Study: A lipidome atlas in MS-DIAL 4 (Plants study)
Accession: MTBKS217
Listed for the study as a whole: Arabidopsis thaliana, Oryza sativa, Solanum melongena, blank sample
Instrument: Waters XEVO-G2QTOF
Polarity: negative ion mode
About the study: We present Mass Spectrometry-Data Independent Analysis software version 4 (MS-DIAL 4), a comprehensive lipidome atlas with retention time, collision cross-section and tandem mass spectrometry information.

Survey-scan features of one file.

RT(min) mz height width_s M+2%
0.04 121.0376 2.5e2 3 -
0.05 341.0547 4.1e2 2 -
0.05 217.8611 3.0e2 2 -
0.06 323.9931 3.3e2 2 -
0.06 303.9386 5.6e2 2 -
0.06 137.0096 2.4e2 2 -
0.07 210.9524 5.4e2 2 -
0.07 110.0380 3.0e2 3 -
0.07 187.9430 2.6e2 2 -
0.08 125.8735 6.3e2 2 -
0.08 305.9372 2.6e2 3 -
0.09 197.8118 3.3e2 2 -
0.09 190.9283 2.9e2 11 -
0.09 210.9476 5.1e2 4 -
0.09 257.8222 4.7e2 2 -
0.09 135.9006 2.4e2 3 -
0.10 259.8143 4.2e2 2 -
0.10 313.9687 2.7e2 1 -
0.10 341.0493 4.6e2 3 -
0.10 401.9239 2.6e2 2 -
0.10 146.9410 4.9e2 3 -
0.11 256.9505 5.4e2 3 -
0.11 239.9009 2.9e2 2 -
0.11 225.9002 2.7e2 2 -
0.12 256.9562 6.4e2 7 -
0.12 322.7156 4.7e2 4 -
0.12 318.7241 2.5e2 2 -
0.12 339.9157 5.8e2 2 -
0.12 217.8669 2.6e2 6 -
0.12 261.8939 4.6e2 6 -
0.12 136.0529 3.4e2 2 -
0.13 134.0342 2.6e2 3 -
0.13 297.8663 2.3e2 3 -
0.14 229.8727 3.4e2 4 -
0.14 313.9676 3.0e2 3 -
0.14 299.0077 3.0e2 3 -
0.14 164.8386 2.7e2 4 -
0.15 158.9737 5.7e2 2 -
0.15 257.8168 4.2e2 2 -
0.15 231.9282 2.8e2 2 -
